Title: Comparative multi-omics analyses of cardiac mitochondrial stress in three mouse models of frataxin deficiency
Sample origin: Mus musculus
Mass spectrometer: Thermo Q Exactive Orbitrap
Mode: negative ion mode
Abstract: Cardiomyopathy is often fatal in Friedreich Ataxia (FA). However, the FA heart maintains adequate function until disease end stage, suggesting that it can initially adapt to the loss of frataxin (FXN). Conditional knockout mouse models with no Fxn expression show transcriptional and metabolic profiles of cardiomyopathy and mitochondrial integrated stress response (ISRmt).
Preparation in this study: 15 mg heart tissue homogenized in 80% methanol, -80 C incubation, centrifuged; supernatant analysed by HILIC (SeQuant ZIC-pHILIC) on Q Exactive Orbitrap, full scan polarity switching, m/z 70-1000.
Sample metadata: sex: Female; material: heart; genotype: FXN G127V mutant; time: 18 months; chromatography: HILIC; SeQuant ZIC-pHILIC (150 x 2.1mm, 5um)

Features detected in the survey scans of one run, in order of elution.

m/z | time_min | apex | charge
201.077 | 10.80 | 3.2e4 | -
321.049 | 10.80 | 2.6e4 | -
169.050 | 10.80 | 2.5e4 | -
220.082 | 10.80 | 2.4e4 | -
162.077 | 10.80 | 2.1e4 | -
311.038 | 10.82 | 1.6e5 | -
133.014 | 10.82 | 1.6e5 | -
226.012 | 10.82 | 1.2e5 | -
73.570 | 10.82 | 8.3e4 | -
425.049 | 10.82 | 7.8e4 | -
180.059 | 10.82 | 7.3e4 | -
258.065 | 10.82 | 7.2e4 | -
185.012 | 10.82 | 6.5e4 | -
172.830 | 10.82 | 5.4e4 | -
154.025 | 10.82 | 4.9e4 | -
130.014 | 10.82 | 4.4e4 | -
216.993 | 10.82 | 3.6e4 | -
73.569 | 10.82 | 3.5e4 | -
243.098 | 10.82 | 3.2e4 | -
74.042 | 10.82 | 3.1e4 | -
123.045 | 10.82 | 2.9e4 | -
206.030 | 10.82 | 2.7e4 | -
123.028 | 10.82 | 2.6e4 | -
137.986 | 10.84 | 1.6e5 | -
169.020 | 10.84 | 1.6e5 | -
132.043 | 10.84 | 1.2e5 | -
214.996 | 10.84 | 1.0e5 | -
88.988 | 10.84 | 1.0e5 | -
264.109 | 10.84 | 9.4e4 | -
423.050 | 10.84 | 8.4e4 | -
112.015 | 10.84 | 6.0e4 | -
103.004 | 10.84 | 5.6e4 | -
302.081 | 10.84 | 4.7e4 | -
300.085 | 10.84 | 4.6e4 | -
112.023 | 10.84 | 3.6e4 | -
231.044 | 10.84 | 3.3e4 | -
267.072 | 10.84 | 3.0e4 | -
179.020 | 10.84 | 2.8e4 | -
215.033 | 10.86 | 1.3e5 | -
993.654 | 10.86 | 1.2e5 | 2
662.602 | 10.86 | 1.2e5 | -
131.050 | 10.86 | 9.2e4 | -
192.958 | 10.86 | 9.1e4 | -
142.998 | 10.86 | 8.6e4 | -
156.043 | 10.86 | 8.2e4 | -
154.993 | 10.86 | 5.4e4 | -
188.093 | 10.86 | 4.9e4 | -
189.005 | 10.86 | 4.8e4 | -
217.030 | 10.86 | 4.8e4 | -
224.988 | 10.86 | 4.1e4 | -
75.022 | 10.86 | 4.1e4 | -
137.940 | 10.86 | 3.5e4 | -
226.986 | 10.86 | 3.3e4 | -
174.947 | 10.86 | 3.0e4 | -
275.054 | 10.88 | 1.5e5 | -
94.990 | 10.88 | 1.4e5 | -
229.083 | 10.88 | 1.4e5 | -
132.954 | 10.88 | 1.3e5 | -
254.882 | 10.88 | 1.2e5 | -
209.934 | 10.88 | 1.1e5 | -
237.124 | 10.88 | 1.1e5 | -
170.833 | 10.88 | 1.1e5 | -
257.054 | 10.88 | 9.1e4 | -
210.972 | 10.88 | 9.0e4 | -
212.970 | 10.88 | 8.3e4 | -
168.914 | 10.88 | 6.3e4 | -
77.567 | 10.88 | 5.9e4 | -
277.051 | 10.88 | 5.9e4 | -
134.865 | 10.88 | 5.3e4 | -
228.009 | 10.88 | 4.1e4 | -
190.072 | 10.88 | 3.2e4 | -
132.946 | 10.88 | 3.1e4 | -
152.872 | 10.90 | 8.7e4 | -
135.945 | 10.90 | 8.0e4 | -
143.046 | 10.90 | 6.3e4 | -
282.065 | 10.90 | 6.2e4 | -
116.046 | 10.90 | 5.5e4 | -
96.987 | 10.90 | 5.5e4 | -
183.006 | 10.90 | 5.4e4 | -
211.931 | 10.90 | 5.1e4 | -
286.912 | 10.90 | 4.4e4 | -
302.055 | 10.90 | 4.3e4 | -
155.035 | 10.90 | 4.1e4 | -
273.101 | 10.90 | 4.0e4 | -
678.096 | 10.90 | 3.6e4 | -
158.040 | 10.90 | 3.6e4 | -
130.062 | 10.90 | 3.6e4 | -
362.103 | 10.90 | 3.3e4 | -
138.982 | 10.90 | 3.3e4 | -
154.934 | 10.90 | 3.2e4 | -
152.996 | 10.92 | 1.6e5 | -
92.928 | 10.92 | 1.4e5 | -
252.884 | 10.92 | 1.1e5 | -
94.925 | 10.92 | 1.0e5 | -
343.091 | 10.92 | 6.4e4 | -
877.156 | 10.92 | 6.2e4 | -
339.063 | 10.92 | 5.8e4 | -
324.123 | 10.92 | 5.6e4 | -
168.836 | 10.92 | 5.6e4 | -
170.911 | 10.92 | 4.4e4 | -
